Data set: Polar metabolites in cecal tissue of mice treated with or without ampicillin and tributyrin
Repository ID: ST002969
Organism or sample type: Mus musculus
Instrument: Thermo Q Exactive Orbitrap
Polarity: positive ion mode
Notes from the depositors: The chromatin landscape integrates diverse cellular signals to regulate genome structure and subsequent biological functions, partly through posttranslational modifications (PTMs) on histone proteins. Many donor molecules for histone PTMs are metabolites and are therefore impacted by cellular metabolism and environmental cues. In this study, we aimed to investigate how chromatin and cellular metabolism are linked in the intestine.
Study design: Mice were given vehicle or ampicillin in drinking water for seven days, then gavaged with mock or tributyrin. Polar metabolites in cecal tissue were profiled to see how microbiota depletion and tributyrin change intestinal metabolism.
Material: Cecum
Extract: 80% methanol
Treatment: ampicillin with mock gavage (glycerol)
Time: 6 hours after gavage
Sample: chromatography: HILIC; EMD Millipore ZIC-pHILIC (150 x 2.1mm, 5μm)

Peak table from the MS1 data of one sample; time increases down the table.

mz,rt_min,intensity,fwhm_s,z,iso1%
207.138,2.88,7.5e4,7,-,-
257.149,2.88,7.2e4,14,-,-
298.186,2.88,7.1e4,7,-,-
316.175,2.88,6.2e4,7,-,-
162.112,2.88,6.1e4,9,-,-
216.123,2.88,5.8e4,13,-,-
107.085,2.88,5.7e4,7,-,-
228.159,2.88,5.0e4,9,-,-
309.206,2.88,4.8e4,27,-,-
230.139,2.88,4.5e4,12,-,-
274.165,2.88,4.3e4,7,-,-
597.303,2.88,5.7e5,7,-,-
554.325,2.88,5.4e5,9,-,-
601.336,2.88,5.4e5,7,-,-
441.373,2.88,5.2e5,9,-,-
579.292,2.88,4.9e5,7,-,-
556.342,2.88,4.8e5,7,-,-
667.297,2.88,4.4e5,5,-,-
546.322,2.88,4.4e5,7,-,-
581.308,2.88,4.3e5,7,-,-
666.433,2.88,4.2e5,7,-,-
572.337,2.88,4.0e5,9,-,-
599.318,2.88,3.5e5,7,-,-
538.422,2.88,3.4e5,11,-,-
733.611,2.88,3.4e5,25,-,-
783.636,2.88,2.2e5,7,-,-
762.530,2.88,2.1e5,9,-,-
723.591,2.88,2.1e5,14,-,-
567.404,2.88,1.5e5,7,-,-
255.065,2.91,4.4e5,20,1,20
204.123,2.91,9.9e4,20,-,-
168.102,2.91,7.5e4,11,-,-
186.058,2.91,7.4e4,14,-,-
411.431,2.91,5.7e4,9,-,-
184.060,2.91,5.5e4,7,-,-
159.113,2.91,5.5e4,13,-,-
368.352,2.91,4.5e4,9,-,-
246.134,2.91,4.4e4,9,-,-
574.351,2.91,2.9e5,9,-,-
727.546,2.91,2.6e5,53,-,-
767.457,2.91,2.3e5,9,-,-
831.694,2.91,2.0e5,25,-,-
610.472,2.91,1.2e5,9,-,-
332.331,2.94,5.2e5,14,1,25
125.071,2.94,2.5e5,11,-,-
241.204,2.94,2.4e5,14,2,30
170.118,2.94,2.3e5,11,-,-
188.128,2.94,1.7e5,13,-,-
142.086,2.94,8.6e4,51,-,-
161.092,2.94,6.1e4,20,-,-
411.394,2.94,6.0e4,11,-,-
318.300,2.94,5.2e4,13,-,-
594.485,2.94,3.5e5,16,1,37
840.574,2.94,2.5e5,9,-,-
731.576,2.94,2.5e5,26,-,-
748.576,2.94,2.0e5,35,-,-
736.575,2.94,1.7e5,18,-,-
534.295,2.94,1.7e5,5,-,-
771.570,2.94,1.6e5,50,-,-
714.506,2.94,1.1e5,59,-,-
562.328,2.94,9.0e4,7,-,-
284.331,2.97,3.0e5,20,1,21
246.170,2.97,2.9e5,13,1,15
298.097,2.97,2.5e5,22,1,11
101.071,2.97,1.8e5,15,-,-
346.310,2.97,7.3e4,16,-,-
198.112,2.97,7.1e4,13,-,-
154.086,2.97,6.0e4,18,-,-
115.123,2.97,5.8e4,50,-,-
250.128,2.97,5.0e4,11,-,-
433.242,2.97,4.5e4,26,-,-
383.399,2.97,4.4e4,11,-,-
776.557,2.97,4.1e5,68,-,-
844.677,2.97,2.4e5,66,1,53
870.693,2.97,2.1e5,39,-,-
765.525,2.97,2.1e5,57,-,-
723.514,2.97,2.1e5,59,-,-
793.556,2.97,1.9e5,53,-,-
690.506,2.97,1.8e5,31,-,-
755.540,2.97,1.5e5,13,-,-
805.555,2.97,1.0e5,42,-,-
846.621,2.97,1.0e5,13,-,-
862.631,2.97,1.0e5,13,-,-
593.276,2.97,9.5e4,28,-,-
720.548,2.97,9.2e4,52,-,-
740.556,2.97,8.2e4,39,-,-
190.107,3.00,5.7e5,22,1,9
150.113,3.00,1.5e5,28,-,-
395.400,3.00,1.5e5,29,1,27
158.081,3.00,8.7e4,26,-,-
331.284,3.00,7.5e4,31,-,-
129.139,3.00,6.7e4,50,-,-
126.066,3.00,6.1e4,55,-,-
278.223,3.00,4.9e4,35,-,-
394.290,3.00,4.8e4,55,-,-
160.097,3.00,4.7e4,50,-,-
717.525,3.00,1.9e5,65,-,-
637.305,3.00,1.6e5,111,-,-
779.576,3.00,1.4e5,65,-,-
797.587,3.00,1.2e5,42,-,-
820.620,3.00,1.1e5,20,-,-
783.603,3.00,8.0e4,13,-,-
707.592,3.00,5.3e4,7,-,-
59.061,3.03,2.5e5,11,-,-
194.118,3.03,1.6e5,31,-,-
95.060,3.03,1.0e5,50,-,-
143.154,3.03,5.4e4,42,-,-
686.573,3.03,3.3e5,50,1,51
804.552,3.03,1.9e5,37,-,-
815.634,3.03,1.8e5,35,-,-
833.587,3.03,1.6e5,63,-,-
704.522,3.03,1.3e5,30,-,-
871.697,3.03,9.4e4,46,-,-
817.649,3.03,8.9e4,22,-,-
775.638,3.03,6.4e4,7,-,-
801.652,3.03,5.1e4,18,-,-
842.662,3.06,2.4e5,29,1,41
701.530,3.06,1.2e5,63,-,-
802.667,3.06,7.2e4,13,1,54
662.571,3.06,6.0e4,57,-,-
675.515,3.06,4.4e4,46,-,-
106.086,3.09,1.6e5,33,-,-
157.170,3.09,6.2e4,54,-,-
195.088,3.09,5.9e4,31,-,-
730.573,3.10,4.3e5,50,-,-
713.608,3.10,9.9e4,46,-,-
739.509,3.10,7.0e4,52,-,-
304.300,3.12,3.1e5,31,1,26
112.087,3.12,1.3e5,54,-,-
214.091,3.12,1.1e5,33,-,-
781.592,3.13,1.5e5,50,-,-
828.683,3.13,7.1e4,37,-,-
466.175,3.13,5.2e4,18,-,-
873.712,3.13,5.0e4,65,-,-
714.540,3.13,4.4e4,37,-,-
59.061,3.15,2.5e5,15,-,-
100.039,3.15,6.6e4,65,-,-
102.055,3.15,6.3e4,66,-,-
389.353,3.15,5.2e4,42,-,-
714.605,3.16,4.2e5,48,-,-
798.538,3.16,1.3e5,35,1,45
685.577,3.16,8.1e4,48,-,-
635.455,3.16,4.7e4,30,-,-
799.602,3.16,4.4e4,24,-,-
72.974,3.18,8.0e4,9,-,-
234.077,3.18,4.6e4,26,-,-
742.634,3.19,1.5e5,50,1,44
796.524,3.19,1.2e5,33,-,-
820.524,3.19,6.5e4,26,-,-
772.527,3.19,6.1e4,37,-,-
741.639,3.19,4.6e4,22,-,-
61.040,3.21,3.5e5,85,-,-
654.331,3.22,2.6e5,113,-,-
715.608,3.22,2.0e5,48,1,21
824.555,3.22,6.5e4,26,-,-
547.403,3.22,4.6e4,44,-,-
338.342,3.24,2.2e5,78,-,-
139.098,3.24,1.3e5,61,-,-
124.039,3.24,4.9e4,87,-,-
872.707,3.25,9.8e4,50,-,-
679.478,3.25,5.5e4,33,-,-
339.345,3.40,5.5e4,72,-,-
738.506,3.40,1.3e5,59,-,-
168.096,3.46,1.3e5,76,-,-
791.538,3.46,5.6e4,7,-,-
746.510,3.46,4.6e4,39,-,-
453.343,3.53,6.3e4,11,-,-
258.116,3.55,5.5e4,17,-,-
491.299,3.56,5.8e4,9,1,30
72.974,3.58,7.3e4,28,-,-
790.534,3.59,7.8e4,41,-,-
246.152,3.61,6.7e4,17,-,-
351.017,3.68,9.9e4,19,1,18
132.077,3.68,5.1e4,74,-,-
800.650,3.68,4.7e4,20,-,-
276.196,3.71,2.7e5,109,1,19
789.547,3.74,4.5e4,13,-,-
200.164,3.80,5.1e4,113,-,-
278.211,3.80,5.0e4,98,-,-
300.202,3.83,4.4e4,19,-,-
137.071,3.86,4.6e4,180,-,-
526.431,3.87,5.3e4,74,-,-
285.076,3.95,2.2e5,22,-,-
72.974,3.95,5.6e4,15,-,-
611.540,3.99,8.4e4,30,-,-
260.132,4.05,8.8e4,20,-,-
154.069,4.05,4.5e4,85,-,-
585.524,4.05,6.3e4,28,-,-
638.336,4.05,5.9e4,107,-,-
702.565,4.08,1.2e5,30,-,-
809.649,4.08,6.9e4,83,-,-
845.552,4.08,5.6e4,22,1,57
613.555,4.08,5.5e4,37,1,40
153.066,4.11,6.2e5,85,-,-
652.537,4.11,1.4e5,37,-,-
663.453,4.11,7.6e4,109,-,-
72.974,4.14,5.4e4,15,-,-
701.558,4.15,4.5e5,63,-,-
613.519,4.15,7.6e4,30,-,-
654.553,4.15,5.4e4,37,-,-
649.519,4.15,5.0e4,31,-,-
871.569,4.15,4.9e4,30,-,-
272.131,4.17,5.8e5,20,1,13
276.139,4.17,2.2e5,20,1,11
651.534,4.18,2.5e5,43,-,-
859.532,4.21,4.2e5,37,-,-
675.543,4.21,1.9e5,54,-,-
730.597,4.21,5.8e4,7,-,-
154.050,4.23,7.5e4,39,-,-
629.547,4.24,5.3e5,39,1,45
689.558,4.24,1.6e5,59,1,40
609.468,4.24,8.7e4,44,-,-
89.071,4.26,8.8e4,70,-,-
623.503,4.27,3.6e5,31,1,44
597.487,4.27,2.5e5,33,-,-
860.536,4.27,2.2e5,33,-,-
653.550,4.27,1.1e5,43,-,-
717.589,4.27,4.9e4,30,-,-
664.456,4.27,4.9e4,76,-,-
299.149,4.29,7.0e4,39,-,-
874.543,4.30,1.2e5,35,1,40
676.547,4.30,7.9e4,52,1,26
184.060,4.33,6.2e5,13,1,8
144.982,4.33,5.6e5,35,-,-
146.980,4.33,2.5e5,33,-,-
335.022,4.33,1.1e5,17,1,14
128.953,4.33,5.0e4,69,-,-
602.522,4.33,3.3e5,37,-,-
857.516,4.33,1.3e5,33,1,60
655.565,4.33,7.9e4,44,1,54
589.519,4.33,7.4e4,33,1,44
594.449,4.33,5.8e4,39,-,-
190.053,4.36,1.3e5,13,-,-
861.546,4.36,2.5e5,33,1,53
855.577,4.36,1.5e5,37,-,-
598.491,4.36,1.1e5,33,-,-
863.563,4.39,3.4e5,33,1,59
834.527,4.39,1.2e5,31,-,-
655.335,4.39,9.0e4,109,-,-
256.175,4.42,5.0e4,18,-,-
854.573,4.42,3.6e5,33,-,-
606.449,4.42,8.7e4,44,-,-
850.544,4.42,7.7e4,30,-,-
234.134,4.45,7.5e4,18,-,-
573.487,4.45,1.1e5,35,-,-
549.488,4.45,9.9e4,33,-,-
833.516,4.45,4.9e4,22,-,-
846.619,4.45,4.4e4,22,-,-
204.105,4.51,1.4e5,15,1,13
144.927,4.51,5.7e4,72,-,-
208.154,4.51,5.2e4,39,-,-
160.901,4.51,4.7e4,59,-,-
835.532,4.52,4.9e5,35,-,-
721.585,4.52,3.0e5,48,-,-
841.577,4.52,2.6e5,35,1,33
810.528,4.52,1.9e5,31,-,-
585.270,4.52,7.7e4,28,-,-
594.485,4.52,6.3e4,44,-,-
809.518,4.52,5.9e4,33,-,-
574.491,4.52,5.0e4,26,-,-
826.544,4.52,4.7e4,24,-,-
382.143,4.54,1.9e5,24,-,-
397.179,4.54,6.5e4,22,1,25
454.389,4.55,1.5e5,41,1,35
453.377,4.55,6.1e4,26,-,-
475.325,4.58,2.0e5,9,1,23
722.588,4.58,1.5e5,37,1,27
720.574,4.58,1.1e5,37,-,-
811.532,4.58,9.8e4,28,-,-
808.514,4.58,9.6e4,28,-,-
579.525,4.58,8.3e4,35,-,-
856.580,4.58,5.5e4,39,-,-
580.433,4.61,2.6e5,37,-,-
452.373,4.61,1.9e5,31,-,-
592.469,4.61,7.8e4,33,-,-
567.329,4.61,4.9e4,9,-,-
845.609,4.61,4.4e4,31,-,-
428.374,4.63,2.3e5,24,1,33
190.144,4.63,2.0e5,72,-,-
94.929,4.63,4.8e4,74,-,-
78.956,4.63,4.4e4,65,-,-
605.550,4.64,3.5e5,55,-,-
719.570,4.64,2.6e5,42,-,-
531.291,4.64,5.5e4,15,-,-
260.132,4.66,1.2e5,20,-,-
258.116,4.66,4.6e4,29,-,-
578.418,4.67,1.1e5,26,1,45
581.437,4.67,8.3e4,35,-,-
353.232,4.69,1.3e5,27,1,24
250.111,4.69,5.4e4,16,-,-
448.342,4.70,5.9e5,22,1,35
508.303,4.70,1.3e5,15,1,28
566.454,4.70,1.2e5,33,1,32
738.541,4.70,4.3e4,17,-,-
64.016,4.73,3.1e5,24,-,-
139.112,4.73,1.3e5,22,-,-
552.402,4.73,3.8e5,18,-,-
786.527,4.73,1.7e5,18,-,-
570.356,4.73,1.5e5,13,-,-
450.359,4.73,9.5e4,24,-,-
521.159,4.73,8.6e4,28,-,-
622.393,4.73,6.8e4,15,-,-
426.358,4.76,5.0e5,18,1,27
124.087,4.76,3.5e5,22,1,7
206.139,4.76,2.9e5,15,1,10
126.022,4.76,1.0e5,13,-,-
244.100,4.76,6.1e4,16,-,-
72.975,4.76,6.0e4,18,-,-
282.137,4.76,5.7e4,11,-,-
598.431,4.76,3.8e5,13,1,30
538.386,4.76,3.8e5,14,1,32
550.387,4.76,3.6e5,15,1,34
446.326,4.76,2.5e5,11,1,24
530.287,4.76,1.6e5,18,-,-
548.406,4.76,1.5e5,16,1,34
734.270,4.76,1.3e5,11,-,-
572.370,4.76,7.7e4,15,-,-
331.205,4.79,5.0e5,11,1,19
424.342,4.79,4.7e5,15,1,25
187.144,4.79,9.1e4,11,-,-
548.371,4.79,3.0e5,13,1,42
553.406,4.79,1.3e5,24,-,-
453.344,4.79,1.2e5,18,-,-
491.300,4.79,1.1e5,13,-,-
562.327,4.79,1.0e5,11,-,-
464.282,4.79,9.2e4,7,-,-
398.326,4.82,5.1e5,11,1,25
83.060,4.82,4.0e5,429,-,-
240.102,4.82,2.5e5,7,-,-
396.311,4.82,2.2e5,9,1,25
335.212,4.82,2.1e5,9,-,-
245.186,4.82,1.9e5,9,-,-
142.123,4.82,1.4e5,11,-,-
386.326,4.82,1.0e5,9,-,-
371.327,4.82,8.7e4,11,-,-
216.069,4.82,7.7e4,7,-,-
279.170,4.82,5.6e4,9,-,-
146.118,4.82,5.4e4,18,-,-
422.326,4.82,4.9e4,11,-,-
348.274,4.82,4.5e4,7,-,-
534.295,4.82,2.8e5,9,-,-
506.361,4.82,2.2e5,14,1,31
538.423,4.82,1.0e5,18,-,-
370.295,4.85,5.9e5,7,1,22
220.100,4.85,4.7e5,7,1,11
125.071,4.85,4.0e5,16,1,6
343.295,4.85,3.8e5,7,1,18
231.170,4.85,3.3e5,9,1,12
124.052,4.85,2.6e5,7,-,-
247.167,4.85,2.4e5,9,-,-
161.092,4.85,2.2e5,9,-,-
113.071,4.85,1.7e5,7,-,-
317.189,4.85,1.7e5,7,-,-
97.040,4.85,1.6e5,9,-,-
368.280,4.85,1.5e5,9,-,-
72.975,4.85,1.2e5,11,-,-
256.165,4.85,1.1e5,152,-,-
263.149,4.85,1.1e5,7,-,-
245.059,4.85,9.2e4,7,-,-
164.082,4.85,8.7e4,7,-,-
106.065,4.85,8.6e4,9,-,-
80.049,4.85,7.8e4,114,-,-
358.295,4.85,7.6e4,7,-,-
160.133,4.85,7.6e4,13,-,-
232.100,4.85,7.3e4,9,-,-
394.295,4.85,7.2e4,9,-,-
144.066,4.85,6.9e4,11,-,-
288.181,4.85,6.1e4,9,-,-
212.149,4.85,5.3e4,7,-,-
209.081,4.85,5.1e4,9,-,-
79.041,4.85,4.6e4,7,-,-
380.147,4.85,4.5e4,11,-,-
274.165,4.85,4.3e4,9,-,-
518.323,4.85,6.2e5,11,1,34
444.369,4.85,6.0e5,9,1,29
504.308,4.85,5.8e5,9,1,32
508.340,4.85,3.8e5,9,1,24
462.297,4.85,3.8e5,9,1,32
440.336,4.85,3.8e5,9,1,28
510.392,4.85,3.6e5,11,1,25
550.278,4.85,2.7e5,7,-,-
470.384,4.85,2.2e5,7,-,-
468.368,4.85,2.1e5,9,-,-
506.325,4.85,2.0e5,7,-,-
564.301,4.85,2.0e5,7,-,-
492.345,4.85,1.8e5,7,-,-
679.511,4.85,1.8e5,7,-,-
536.371,4.85,1.5e5,11,-,-
453.180,4.85,1.1e5,7,-,-
554.323,4.85,6.4e4,7,-,-
344.280,4.88,5.0e5,9,1,18
230.175,4.88,4.2e5,7,-,-
115.050,4.88,3.8e5,9,-,-
147.076,4.88,3.4e5,9,-,-
148.097,4.88,3.3e5,9,-,-
212.164,4.88,2.7e5,7,-,-
97.076,4.88,2.1e5,9,-,-
318.300,4.88,2.1e5,11,1,20
249.170,4.88,1.9e5,7,-,-
176.128,4.88,1.8e5,11,-,-
